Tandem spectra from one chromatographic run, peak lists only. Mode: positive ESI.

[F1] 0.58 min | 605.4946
strong (>30%): 152.9478 170.9579 545.4895
medium (5-30%): 137.9218 153.9439 155.9349 168.9647 173.9459 188.9686 247.9307 321.9320 489.4834 527.4774 536.4818 545.9933 565.9642 566.4909 575.4889

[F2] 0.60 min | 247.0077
strong (>30%): 143.0120 159.0072 168.9908 171.9054 186.9281 187.0018
medium (5-30%): 90.9025 125.0003 125.9722 128.9248 140.9971 143.9846 153.8948 168.9166 171.9818 189.9150
weak (<5%): 108.9135 142.9819

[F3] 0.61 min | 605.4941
strong (>30%): 152.9474 170.9583 545.4870
medium (5-30%): 137.9230 155.9336 168.9611 171.9570 173.9447 188.9683 247.9341 527.4799 545.9883 546.4926 565.9686 566.4878 575.4910
weak (<5%): 153.9508 250.9154

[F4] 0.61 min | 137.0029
strong (>30%): 86.0054 86.9923 95.0092 95.9978 104.0153 116.0069
medium (5-30%): 76.9949 77.9822 86.9662 87.9267 87.9958 97.0047 105.0070 118.0003 125.0117
weak (<5%): 88.9655 99.0060 105.9439

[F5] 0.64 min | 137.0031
strong (>30%): 86.9918 95.0083 95.9982 104.0135
medium (5-30%): 76.9996 77.9853 79.0228 86.0007 87.9273 95.9715 97.0047 99.0079 100.0002 102.9530 109.0063 116.0024 125.0081
weak (<5%): 70.9975

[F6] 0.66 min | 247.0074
strong (>30%): 143.0122 159.0076 171.9057 186.9272 187.0020
medium (5-30%): 90.9014 99.0005 108.9153 125.0030 125.9724 140.9973 143.9841 153.8965 168.9181 168.9909 189.9158
weak (<5%): 97.0083 161.9962

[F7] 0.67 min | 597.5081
strong (>30%): 170.9557 519.4964 528.4968 529.0031
medium (5-30%): 136.9745 154.9853 172.9972 247.9329 321.9328 395.4161 433.9480 498.5016 507.4939 519.7495 537.5013 545.9556 545.9958 546.4701

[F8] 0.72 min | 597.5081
strong (>30%): 528.4992
medium (5-30%): 152.9469 154.9881 170.9574 188.9661 451.4902 472.4977 507.5085 519.4901 519.9829 529.0077 537.5119 545.4808
weak (<5%): 148.8129 330.9559 536.4839 545.9751 565.9662

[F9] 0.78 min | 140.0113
strong (>30%): 78.9966 97.0078 99.0023
medium (5-30%): 80.9883 88.9905 92.9466 92.9786 100.0019 101.0032 110.9962 115.0066 117.0135 119.0141 124.9674 125.9718
weak (<5%): 101.9923 123.9768 125.0029

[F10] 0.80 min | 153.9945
strong (>30%): 78.9993 79.0202 97.0089
medium (5-30%): 80.0021 88.0384 90.9474 94.0006 102.0108 109.0097 110.9592 115.0195 116.9099 118.0145 123.0074 134.9254 138.9580 141.0195 150.9471

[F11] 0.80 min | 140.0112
strong (>30%): 97.0094 99.0030 124.9667
medium (5-30%): 77.0171 78.9947 80.9903 88.9702 88.9947 93.9325 93.9789 106.9557 109.9784 117.0129 118.9878 122.9465 125.0017 125.9733 127.9448

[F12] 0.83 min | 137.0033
strong (>30%): 77.9871 86.9919 95.0084 95.9984 104.0154
medium (5-30%): 76.9997 78.0129 79.0134 86.0035 87.9276 87.9963 97.0084 100.0011 105.0172 116.0048 125.0104
weak (<5%): 99.0066 108.0107

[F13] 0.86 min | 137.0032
strong (>30%): 77.9863 86.0012 86.9922 95.0090 95.9991 104.0140
medium (5-30%): 76.9970 77.8867 78.9913 79.0219 87.0396 87.9974 89.9450 97.0078 99.0020 116.0063 120.9677 125.0076

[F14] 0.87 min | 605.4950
strong (>30%): 152.9472 170.9579 188.9684 545.4898
medium (5-30%): 137.9225 155.9341 171.9624 173.9431 247.9324 321.9300 527.4870 536.4860 544.4886 545.9891 546.4918 565.9626 566.4863 575.4949

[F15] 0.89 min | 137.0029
strong (>30%): 77.9899 86.9932 95.0090 95.9995 104.0138
medium (5-30%): 76.9978 84.9574 86.0007 87.9253 93.0170 97.0012 102.9529 116.0072 117.0041
weak (<5%): 87.9044 98.0025 109.9894 125.0084

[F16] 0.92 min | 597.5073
strong (>30%): 528.4963
medium (5-30%): 136.9771 170.9591 171.9624 172.9920 321.9266 442.4887 498.4993 519.4942 529.0004 529.5000 537.5107 565.9606
weak (<5%): 79.0201 155.9423 188.9709 245.9354 443.0023

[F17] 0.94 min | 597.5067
strong (>30%): 528.4976
medium (5-30%): 95.0079 136.9737 152.9488 170.9575 172.9945 321.9248 442.4824 451.4994 480.4905 498.4999 519.4937 519.9927 528.9993 529.4939 537.5067 545.4929 565.9629

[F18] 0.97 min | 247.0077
strong (>30%): 143.0131 143.9825 159.0078 168.9926 186.9292 187.0008
medium (5-30%): 90.9021 108.9135 125.0009 125.9713 140.9962 153.8956 157.0099 168.9166 171.9050 189.9165
weak (<5%): 97.0083 231.9153

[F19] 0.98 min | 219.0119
strong (>30%): 143.9828 159.0077
medium (5-30%): 97.0075 158.9516 201.0001 219.0118
weak (<5%): 74.9374 78.9995 92.9754 128.9936 140.9966 145.9693 150.0320 160.0089 163.9717 168.9480 182.0359 196.9458

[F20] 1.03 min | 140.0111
strong (>30%): 97.0086 99.0034
medium (5-30%): 77.0190 78.9840 81.0020 88.9927 90.9868 101.0057 104.9573 106.9564 110.0100 117.0138 122.9872 123.9786 124.9704 125.0053 125.9555 132.0029

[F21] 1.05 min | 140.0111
strong (>30%): 97.0065 99.0040
medium (5-30%): 78.9981 80.9318 80.9912 88.9973 90.9873 102.9923 106.9520 110.0077 117.0129 118.0193 119.0169 120.9936 122.9746 124.9625
weak (<5%): 95.0290

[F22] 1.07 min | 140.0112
strong (>30%): 78.9963 80.9913 88.9912 97.0100 98.9889 99.0025 108.9705 124.9642
medium (5-30%): 93.9776 104.9614 111.0041 117.0143 118.0179 118.9867 125.0052 125.9724 127.9538 127.9834

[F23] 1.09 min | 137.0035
strong (>30%): 86.9925 95.0096 95.9982 104.0140
medium (5-30%): 77.9867 86.0059 97.0044 105.0039 116.0057
weak (<5%): 69.9385 74.0117 78.0109 79.0186 86.9554 103.9887 107.9897 108.0126 111.0031

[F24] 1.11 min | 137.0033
strong (>30%): 86.0022 86.9930 95.0093 95.9982
medium (5-30%): 77.9881 104.0141 105.0152 116.0042
weak (<5%): 77.0014 78.9986 80.9884 85.0448 87.0798 87.9050 99.0045 106.9789 108.9590 111.0024

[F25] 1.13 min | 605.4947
strong (>30%): 152.9474 170.9575 545.4903
medium (5-30%): 137.9233 150.9506 153.9470 155.9343 172.9532 173.9445 188.9684 247.9329 321.9297 536.4846 545.9881 546.4958 566.4841 575.4913
weak (<5%): 489.4768

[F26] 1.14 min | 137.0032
strong (>30%): 86.0030 86.9925 95.0091 95.9987 104.0152
medium (5-30%): 76.9956 77.9879 95.0714 97.0023 102.9519 116.0048
weak (<5%): 87.9357 92.1212 96.8908 96.9745 109.9871 120.9633 125.0135

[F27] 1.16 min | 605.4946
strong (>30%): 152.9476 170.9583 545.4893
medium (5-30%): 95.0104 153.9504 155.9353 171.9596 172.9567 173.9449 188.9691 247.9327 536.4836 545.9897 546.4829 565.9700 566.4851 575.4915
weak (<5%): 566.9529

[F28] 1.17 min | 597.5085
strong (>30%): 528.4985
medium (5-30%): 170.9576 247.9367 395.4885 451.4868 463.4853 472.4808 498.5044 507.4988 519.4964 520.0038 528.7459 529.0010 537.4904 545.4935 565.9574
weak (<5%): 152.9494 566.9489

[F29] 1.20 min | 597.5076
strong (>30%): 528.4984
medium (5-30%): 154.9857 155.9346 170.9602 451.5005 453.9498 472.4972 498.4978 519.4901 529.0001 529.4998 537.5001 545.9883 565.9644 566.9473
weak (<5%): 152.9485 442.9963 489.4845

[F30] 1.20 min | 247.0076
strong (>30%): 140.9973 143.0114 159.0069 168.9184 171.9052 186.9294 187.0033
medium (5-30%): 90.9064 124.9997 142.9851 143.9824 153.8945 168.9926 189.9157 204.9370
weak (<5%): 99.0067 109.9751 166.9943

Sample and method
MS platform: Maxis II HD Bruker q-TOF
Study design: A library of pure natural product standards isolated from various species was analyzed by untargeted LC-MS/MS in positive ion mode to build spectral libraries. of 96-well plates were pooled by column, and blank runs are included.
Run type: standard
Dataset: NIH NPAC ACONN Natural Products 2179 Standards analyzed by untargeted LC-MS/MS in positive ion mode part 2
